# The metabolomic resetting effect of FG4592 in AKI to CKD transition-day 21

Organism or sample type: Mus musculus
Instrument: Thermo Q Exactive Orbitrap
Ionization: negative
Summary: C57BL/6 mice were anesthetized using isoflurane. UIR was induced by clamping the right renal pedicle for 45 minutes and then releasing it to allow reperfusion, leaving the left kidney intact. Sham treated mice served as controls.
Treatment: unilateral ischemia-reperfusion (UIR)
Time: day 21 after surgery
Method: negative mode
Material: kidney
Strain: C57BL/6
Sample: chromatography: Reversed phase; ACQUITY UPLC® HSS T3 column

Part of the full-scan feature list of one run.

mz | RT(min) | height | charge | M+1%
201.905 | 9.79 | 3.2e4 | - | -
295.104 | 9.79 | 3.0e4 | - | -
164.071 | 9.81 | 8.1e5 | - | -
329.946 | 9.81 | 3.5e4 | - | -
329.191 | 9.82 | 3.3e5 | 1 | 16
116.034 | 9.82 | 2.6e5 | - | -
149.034 | 9.82 | 1.1e5 | - | -
605.237 | 9.82 | 7.1e4 | 2 | 57
118.898 | 9.82 | 6.5e4 | - | -
364.181 | 9.82 | 3.6e4 | - | -
266.950 | 9.82 | 3.3e4 | - | -
125.899 | 9.82 | 2.9e4 | - | -
150.888 | 9.83 | 8.7e4 | - | -
273.884 | 9.84 | 3.9e4 | - | -
136.998 | 9.85 | 2.8e5 | - | -
180.972 | 9.85 | 3.4e4 | - | -
152.885 | 9.85 | 3.0e4 | - | -
151.998 | 9.85 | 3.0e4 | - | -
393.156 | 9.86 | 3.7e5 | 1 | 22
137.890 | 9.86 | 1.0e5 | - | -
383.127 | 9.86 | 6.1e4 | - | -
410.146 | 9.86 | 3.1e4 | - | -
294.954 | 9.88 | 3.0e4 | - | -
510.235 | 9.89 | 3.4e4 | - | -
125.899 | 9.89 | 3.1e4 | - | -
138.889 | 9.89 | 2.9e4 | - | -
116.070 | 9.89 | 6.7e5 | - | -
223.028 | 9.89 | 8.1e4 | - | -
241.039 | 9.89 | 4.6e4 | - | -
177.091 | 9.89 | 4.1e4 | - | -
381.196 | 9.91 | 7.7e4 | - | -
284.097 | 9.92 | 5.1e5 | 1 | 12
122.023 | 9.92 | 5.0e5 | - | -
157.918 | 9.92 | 2.9e4 | - | -
380.212 | 9.94 | 1.4e5 | 1 | 20
458.222 | 9.94 | 3.8e4 | - | -
440.233 | 9.94 | 3.6e4 | - | -
397.227 | 9.96 | 1.8e5 | 1 | 22
329.234 | 9.97 | 3.2e5 | 1 | 22
378.196 | 9.97 | 5.0e4 | - | -
386.213 | 9.98 | 2.0e5 | 1 | 18
273.078 | 9.98 | 5.1e4 | - | -
395.211 | 9.98 | 3.2e4 | - | -
392.230 | 9.99 | 3.3e4 | - | -
232.924 | 9.99 | 3.3e4 | - | -
471.116 | 10.00 | 5.1e4 | - | -
408.243 | 10.00 | 4.6e4 | - | -
172.061 | 10.00 | 3.7e4 | - | -
265.145 | 10.00 | 3.0e4 | - | -
438.254 | 10.00 | 3.8e4 | - | -
273.171 | 10.00 | 3.4e4 | - | -
134.046 | 10.01 | 6.6e5 | - | -
164.009 | 10.01 | 6.9e4 | - | -
319.176 | 10.01 | 5.9e4 | - | -
266.140 | 10.01 | 5.2e4 | - | -
366.196 | 10.02 | 7.7e4 | - | -
533.225 | 10.02 | 5.2e4 | - | -
155.070 | 10.02 | 3.7e4 | - | -
212.057 | 10.02 | 3.7e4 | - | -
165.030 | 10.02 | 3.6e4 | - | -
137.023 | 10.03 | 3.2e5 | 1 | 10
343.177 | 10.03 | 5.1e4 | - | -
257.176 | 10.03 | 3.8e4 | - | -
349.210 | 10.04 | 3.4e4 | - | -
125.899 | 10.04 | 3.1e4 | - | -
213.055 | 10.06 | 9.6e4 | - | -
474.148 | 10.06 | 8.0e4 | - | -
501.167 | 10.06 | 5.9e4 | - | -
185.117 | 10.06 | 4.1e4 | - | -
476.145 | 10.06 | 3.1e4 | - | -
402.996 | 10.06 | 3.1e4 | - | -
207.069 | 10.08 | 2.6e5 | 1 | 13
199.133 | 10.08 | 6.0e4 | - | -
448.308 | 10.08 | 5.1e4 | - | -
460.966 | 10.09 | 4.2e4 | - | -
416.230 | 10.09 | 2.0e5 | 1 | 22
389.211 | 10.09 | 1.8e5 | 1 | 24
393.229 | 10.09 | 4.6e4 | - | -
250.145 | 10.10 | 4.9e4 | - | -
275.187 | 10.10 | 4.9e4 | - | -
218.963 | 10.10 | 4.7e4 | - | -
587.309 | 10.10 | 3.8e4 | - | -
641.286 | 10.10 | 3.7e4 | - | -
424.989 | 10.10 | 3.1e4 | - | -
383.244 | 10.10 | 1.6e5 | 1 | 23
173.957 | 10.10 | 4.3e4 | - | -
367.213 | 10.10 | 3.4e4 | - | -
335.111 | 10.11 | 1.2e5 | - | -
458.223 | 10.11 | 9.7e4 | 1 | 21
381.117 | 10.11 | 6.7e4 | - | -
398.106 | 10.11 | 6.3e4 | - | -
253.075 | 10.11 | 4.1e4 | - | -
371.088 | 10.12 | 6.5e4 | - | -
392.212 | 10.12 | 4.5e4 | - | -
215.165 | 10.12 | 4.1e4 | - | -
149.989 | 10.12 | 3.9e4 | - | -
248.961 | 10.12 | 3.3e4 | - | -
210.066 | 10.12 | 2.9e4 | - | -
355.250 | 10.13 | 7.6e4 | - | -
411.243 | 10.13 | 4.1e4 | - | -
